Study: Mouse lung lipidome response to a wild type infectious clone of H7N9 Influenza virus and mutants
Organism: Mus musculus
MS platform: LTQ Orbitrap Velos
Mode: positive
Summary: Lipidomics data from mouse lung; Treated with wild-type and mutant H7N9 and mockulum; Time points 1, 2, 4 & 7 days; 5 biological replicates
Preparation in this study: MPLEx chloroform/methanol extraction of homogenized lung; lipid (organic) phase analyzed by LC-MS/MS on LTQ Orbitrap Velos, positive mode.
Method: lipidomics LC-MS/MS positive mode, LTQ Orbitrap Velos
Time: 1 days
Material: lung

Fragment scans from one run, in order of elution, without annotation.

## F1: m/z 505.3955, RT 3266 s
strong (>30%): 149.0437 151.0407 266.2835 281.0501 283.0453 299.0608 301.0575 346.9734 446.2705
medium (5-30%): 97.0650 121.1311 125.1404 137.1306 160.0026 213.0152 273.2832 345.9806 353.3893 417.0315 447.2875 450.4404

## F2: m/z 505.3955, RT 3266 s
strong (>30%): 281.1342 283.0055 417.1477 460.3855 487.4175
medium (5-30%): 221.1155 222.0636 223.0737 225.1215 267.2843 282.0333 284.1323 301.2820 311.2438 343.0194 415.0978 416.1345 418.0705 445.3547 446.3322 447.3089 449.4261 459.3607 463.2851 469.4948 488.3749 489.3150 496.9180

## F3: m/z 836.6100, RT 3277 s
strong (>30%): 184.0416 651.6169
medium (5-30%): 185.0320 355.0456 357.0884 371.1311 373.0934 429.1031 431.1303 445.1420 446.2010 447.1735 776.6107 777.6488
weak (<5%): 267.0975 281.0189 341.1276 343.0172 356.0720 372.1204 430.0973 650.6979 652.7277 775.6923 818.7065

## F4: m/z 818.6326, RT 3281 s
strong (>30%): 760.6576
medium (5-30%): 184.0451 633.6410 677.6267 759.7719 775.6616 800.6918
weak (<5%): 676.6846 761.5576 774.7305 801.6200

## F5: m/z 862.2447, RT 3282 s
strong (>30%): 183.9919 677.6852
medium (5-30%): 208.0652 281.0605 341.1062 355.1207 371.0991 429.0917 445.1843 478.4640 479.3896 605.4966 606.4241 655.7280 676.6968 678.6799 764.7682 774.6515 775.6350 780.9094 801.6989 802.6786 803.6849 843.6909 844.7139
weak (<5%): 530.4038 675.9150 760.7382

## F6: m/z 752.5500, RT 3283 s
strong (>30%): 390.2793 611.5592
medium (5-30%): 363.2926 364.2628 365.2557 366.2487 388.2857 389.3133 391.2738 392.2622 734.6219
weak (<5%): 362.2671 387.3272 414.2460 612.3085

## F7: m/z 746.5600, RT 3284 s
strong (>30%): 605.6205
medium (5-30%): 184.0115 577.6130 603.6294 604.6487 703.5518

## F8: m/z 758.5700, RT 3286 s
strong (>30%): 184.0112 698.5703 699.5491
medium (5-30%): 574.5895 575.5832 697.6002
weak (<5%): 184.8633 503.2518 573.6650 740.6807

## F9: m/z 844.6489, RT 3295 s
strong (>30%): 659.6754 826.6575
medium (5-30%): 184.0723 562.3551 588.3272 703.6740 784.8374 785.7179 786.7419 801.6061
weak (<5%): 185.1283 270.8326 478.4915 479.5041 504.4745 506.3942 590.2974 604.8140 657.7448 658.6992 660.5160 661.5644 714.6932 757.6638 808.8330 812.7664 827.9069

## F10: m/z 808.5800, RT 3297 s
strong (>30%): 146.9812 184.0724 625.5134 749.5057
medium (5-30%): 603.5316 808.5786
weak (<5%): 124.9993 185.0760 467.2507

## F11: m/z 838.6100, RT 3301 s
strong (>30%): 183.9978 653.6011
medium (5-30%): 185.0008 756.6030 778.6342 779.7100
weak (<5%): 186.0809 262.0763 357.1403 373.0949 651.7266 652.6635 654.6090 761.6117 791.6876 820.8005

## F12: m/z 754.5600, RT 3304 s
strong (>30%): 364.3005 365.2986 366.2783 390.3322 391.3323 695.5420 736.6661
medium (5-30%): 389.3264 571.5720 613.6532 694.6230 735.6212
weak (<5%): 266.3026 267.2879 392.2653 696.2053

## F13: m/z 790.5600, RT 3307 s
strong (>30%): 164.0075 184.0723 649.5132 747.4902
medium (5-30%): 120.9656 185.0760 186.0768 605.5468 627.5314
weak (<5%): 145.9970 341.3035 371.2245 443.2517 463.2198 667.5230 731.4954

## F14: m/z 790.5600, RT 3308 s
strong (>30%): 605.6093 649.5886 747.5400
medium (5-30%): 184.0101 667.5890 731.5737
weak (<5%): 184.9962 185.9955 748.4163 772.6396

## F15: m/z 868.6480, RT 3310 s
strong (>30%): 683.6777 783.6654 809.7177 810.7604 850.5896
medium (5-30%): 564.2961 584.2837 629.6852 685.4271 756.6792 770.6936 781.4891 808.6223 832.5414 833.4830
weak (<5%): 184.0077 497.1377 586.4028 599.9927 612.5297 615.7603 661.7515 682.6650 726.5533 727.7126 785.6681 805.6069 851.3745

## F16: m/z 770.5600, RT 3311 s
strong (>30%): 629.5989
medium (5-30%): 183.9933 627.6666 628.6750 711.5389
weak (<5%): 630.5632

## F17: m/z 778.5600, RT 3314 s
strong (>30%): 184.0723
medium (5-30%): 185.0761 186.0772 295.3168 385.2730 386.2757 387.2793 389.3030 393.2956
weak (<5%): 91.0540 93.0697 95.0851 104.1063 145.1002 147.1168 294.3135 392.2938

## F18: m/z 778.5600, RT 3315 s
strong (>30%): 386.3129 390.3187 392.3270 393.3148 394.2849 760.6387
medium (5-30%): 184.0072 385.3051 387.3140 389.3265 637.6255 759.6415
weak (<5%): 294.3470 295.2794 388.3018 391.4497 394.9763 734.5994 735.5613

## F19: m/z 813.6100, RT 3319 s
strong (>30%): 184.0218
medium (5-30%): 184.9702 186.0051
weak (<5%): 628.6172 753.5557 795.7046

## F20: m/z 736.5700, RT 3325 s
strong (>30%): 184.0724
medium (5-30%): 185.0761 186.0768
weak (<5%): 124.9993

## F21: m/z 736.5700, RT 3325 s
strong (>30%): 184.0046
medium (5-30%): 185.0051 186.0277

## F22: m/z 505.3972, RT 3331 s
strong (>30%): 447.3717 460.3198 469.5720 487.5663 488.4569
medium (5-30%): 124.9701 181.2232 199.0849 233.2777 272.3179 283.1678 307.6668 309.3110 319.1428 364.4441 385.4441 408.2713 417.7102 419.3605 431.3265 442.4013 443.4995 445.3922 449.5284 459.5161 470.5391 486.4308 496.9626

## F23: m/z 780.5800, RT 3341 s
strong (>30%): 390.3467 391.3289 392.2994 639.6329 762.6580
medium (5-30%): 389.3739 393.3120 721.5936 761.6959
weak (<5%): 184.0191 388.3123 394.2872 395.3118 597.6040 638.6260 720.6013

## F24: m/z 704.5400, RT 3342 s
strong (>30%): 184.0724 339.2883 340.2917 341.2943
medium (5-30%): 185.0761 313.2726 314.2756 315.2787 364.2592 365.2629 366.2656
weak (<5%): 266.2832 267.2862 391.2789 686.5357

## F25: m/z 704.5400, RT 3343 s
strong (>30%): 340.3277 364.3264 365.2993 366.2635 686.6492
medium (5-30%): 184.0405 339.3301 341.3253 390.3114 391.3284 392.3142
weak (<5%): 313.3539 314.2988 366.9067 685.8183

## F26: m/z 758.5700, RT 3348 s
strong (>30%): 184.0060 698.5380 699.5208
medium (5-30%): 294.2928 574.5281 575.6311 617.5828 697.5729
weak (<5%): 281.0143 429.1379 503.1443 573.6019 635.5084 659.5759 660.6458 740.6863

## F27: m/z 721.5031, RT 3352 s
strong (>30%): 184.0016
medium (5-30%): 185.1028 552.4530 580.6785 597.6456 661.5159 703.7782
weak (<5%): 186.1277 578.7042 579.6918 589.4680 623.6605 658.7347 663.0204 663.6863 675.6825 676.6588 685.6604 702.9069

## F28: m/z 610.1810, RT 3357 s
strong (>30%): 355.0684
medium (5-30%): 149.0442 221.0834 239.0939 281.0501 285.0085 299.0606 344.9751 400.9832 415.0350 418.9938
weak (<5%): 167.0547 225.0418 266.9979 283.2622

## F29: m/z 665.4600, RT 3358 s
strong (>30%): 440.2050 441.2069 496.2667 497.2695
medium (5-30%): 384.1425 385.1448 439.2011 495.2632 552.3311 553.3318
weak (<5%): 383.1367

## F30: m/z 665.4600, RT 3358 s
strong (>30%): 608.5836 609.4304
medium (5-30%): 552.4320 553.4230
weak (<5%): 607.6467 610.2138

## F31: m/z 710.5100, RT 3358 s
strong (>30%): 496.2672 497.2703 552.3299 553.3330 609.3950
medium (5-30%): 292.2989 495.2642 551.3268 608.3920 665.4572
weak (<5%): 440.2055 441.2072 664.4521

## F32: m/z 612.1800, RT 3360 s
strong (>30%): 355.0687 356.0693 357.0662
medium (5-30%): 149.0442 221.0834 222.0836 223.0798 239.0938 241.0904 281.0501 283.0472 285.0083 286.0090 287.0056 299.0606 300.0612 301.0577 402.9810 417.0337 420.9904
weak (<5%): 167.0549 240.0947 282.0508 400.9837 401.9837 415.0351 416.0348 491.0498

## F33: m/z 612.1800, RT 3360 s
strong (>30%): 355.0746 356.0735 357.0477
medium (5-30%): 281.0396 373.1071 579.1469 595.1667
weak (<5%): 221.0373 222.0736 223.0571 266.9732 281.9994 283.0624 357.7194 371.0764 372.0868

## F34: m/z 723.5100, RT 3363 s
strong (>30%): 599.6212 664.5327
medium (5-30%): 184.0556 625.6780 663.5952 678.6473 705.7635
weak (<5%): 577.6726 600.4517 642.9445 660.7911 665.4116 677.7903 680.5601 704.6870 706.5792

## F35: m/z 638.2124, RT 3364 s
strong (>30%): 355.0743 581.3259 582.3082 592.7562 619.7526
medium (5-30%): 253.1690 283.2928 305.3658 307.3080 308.3319 309.3090 310.3840 311.3047 363.4202 367.3814 369.3076 429.1246 453.4651 519.2841 557.6140 575.5228 577.2743 579.8080 593.7150 620.6422 621.4106 629.6362
weak (<5%): 450.0807

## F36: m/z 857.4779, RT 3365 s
strong (>30%): 194.9625
medium (5-30%): 770.3757 797.5845 798.6262 839.3998
weak (<5%): 195.9122 306.0093 672.6826 673.6469 674.6531 799.8500

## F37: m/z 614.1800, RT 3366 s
strong (>30%): 149.0442 221.0833 287.0055 357.0660 358.0662 359.0635
medium (5-30%): 151.0409 222.0838 223.0795 239.0933 241.0901 281.0500 283.0470 285.0081 286.0083 288.0058 289.0022 299.0611 300.0608 301.0578 303.0548 346.9729 355.0680 356.0691 402.9793 404.9783 419.0301 422.9913

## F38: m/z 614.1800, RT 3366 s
strong (>30%): 356.0977 357.0899 358.0903 359.0864
medium (5-30%): 283.0304 355.1007 373.1500 581.1770 597.2312
weak (<5%): 221.0964 222.0680 223.1093 268.9825 281.1441 282.0754 285.0517 374.2166 375.1602 596.2848

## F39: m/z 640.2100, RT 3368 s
strong (>30%): 97.1008 283.2622
medium (5-30%): 170.9391 184.0027 184.0714 259.8259 263.1651 311.2950 327.2303 360.0426 429.7240 495.2455

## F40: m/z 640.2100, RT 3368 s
strong (>30%): 283.2750 327.2831 383.4283 384.3334 622.6239
medium (5-30%): 255.2138 284.3066 289.3327 297.2546 307.3529 311.2639 313.2659 328.3162 335.3427 419.1194 433.4352 497.6035 541.6748 559.5352 565.7718 576.6284 577.5579 579.5665 582.5562 594.5482 595.7808 621.6059 623.5723

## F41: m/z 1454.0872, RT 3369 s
strong (>30%): 719.6460 720.6514 734.7129 735.6473 736.7172
medium (5-30%): 601.8431 718.6984 733.5737 749.8573 804.9248 860.3684 900.8505 901.7112 1395.1504
weak (<5%): 560.7815 577.8873 697.7023 706.5443 728.5437 748.8347 751.6445 819.7830 832.6766 845.5259 967.7111 1322.1418 1342.3875 1396.3198

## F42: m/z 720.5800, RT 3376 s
strong (>30%): 184.0724
medium (5-30%): 185.0761 186.0769

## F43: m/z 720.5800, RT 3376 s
strong (>30%): 183.9875
medium (5-30%): 184.9980 185.9828 579.5470
weak (<5%): 479.4299 480.3901 551.5894 578.5870 702.6842

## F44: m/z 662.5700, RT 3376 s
strong (>30%): 607.4329
medium (5-30%): 309.3344 551.4717 564.3474 599.6222 617.7464 644.7504 645.7655
weak (<5%): 294.3567 313.2921 321.3861 323.3690 353.6930 354.3807 361.2091 378.4318 393.2128 399.4086 477.4537 550.7965 575.7690 596.6239 608.3673 626.7886 632.2263 647.6620

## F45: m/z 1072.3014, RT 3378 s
strong (>30%): 355.0935 1038.2633
medium (5-30%): 266.9515 280.9988 341.0802 356.1021 429.1115 430.0834 445.1254 446.2175 503.1222 504.1277 1037.2194
weak (<5%): 251.0202 268.0436 282.0955 325.0865 342.0834 371.2036 415.2132 577.3085 578.0798 1022.3082 1054.7994

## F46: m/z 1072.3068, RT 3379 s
strong (>30%): 355.1562 1037.2411
medium (5-30%): 267.0441 281.1422 341.0885 371.2355 415.2131 429.2073 445.1738 503.2440 577.3524 1036.1711 1053.9598
weak (<5%): 249.0275 251.0064 267.7247 269.0188 325.0421 724.7242 1037.9177

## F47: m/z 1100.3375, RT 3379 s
strong (>30%): 281.0521 341.1171 355.0842 356.1518 429.2037 430.1465 503.1585 504.1985 1038.4990
medium (5-30%): 251.0215 267.0283 267.9634 282.1598 324.9117 326.0002 342.0224 371.1403 372.2029 445.1201 446.1301 498.5425 519.1810 520.3209 577.3102 578.2401 816.2758 1037.7531 1082.9457

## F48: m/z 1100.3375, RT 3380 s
strong (>30%): 281.0415 355.0503 429.1692 503.2032
medium (5-30%): 250.8605 266.9834 325.0613 341.0035 371.1467 415.0258 445.1445 577.1985 815.3411 1036.5303 1037.3669
weak (<5%): 249.0271 295.1255 359.0418 369.1812 430.0976 498.5578 519.3046 799.1786 1021.5674 1082.7335

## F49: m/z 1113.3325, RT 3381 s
strong (>30%): 361.3795 479.2959 501.2271 684.3510 701.8151 734.7349 755.3136 801.3975 812.8074 821.8472 831.5632 865.8193 924.8278 939.6509 940.9290 953.0767 959.8297 981.7435 988.5948 994.4896 1014.5731 1052.9172 1059.3046 1067.8225 1077.8822 1080.7134 1094.9363 1096.0283

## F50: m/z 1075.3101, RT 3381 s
strong (>30%): 1040.3018
medium (5-30%): 281.0914 283.1278 341.0563 355.0624 356.0535 357.0970 357.9813 371.1379 429.1559 430.0605 431.1534 445.2449 503.2267 504.1377 505.1693 506.2442 1039.4143
weak (<5%): 282.1246 342.2318 343.1883 372.1320 373.1634 432.1857 498.5321 578.2881 802.4263 1057.6636

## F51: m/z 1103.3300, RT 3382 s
strong (>30%): 267.0305 281.1208 282.0575 341.0363 355.1477 356.2051 357.1594 371.1016 429.1733 430.1520 431.1551 432.0746 503.1354 505.2369 1040.3473
medium (5-30%): 283.3540 329.9862 342.1506 354.4227 371.9034 445.1058 504.0189 506.2723 742.3167 830.7251 845.4882 1057.1188 1084.9362
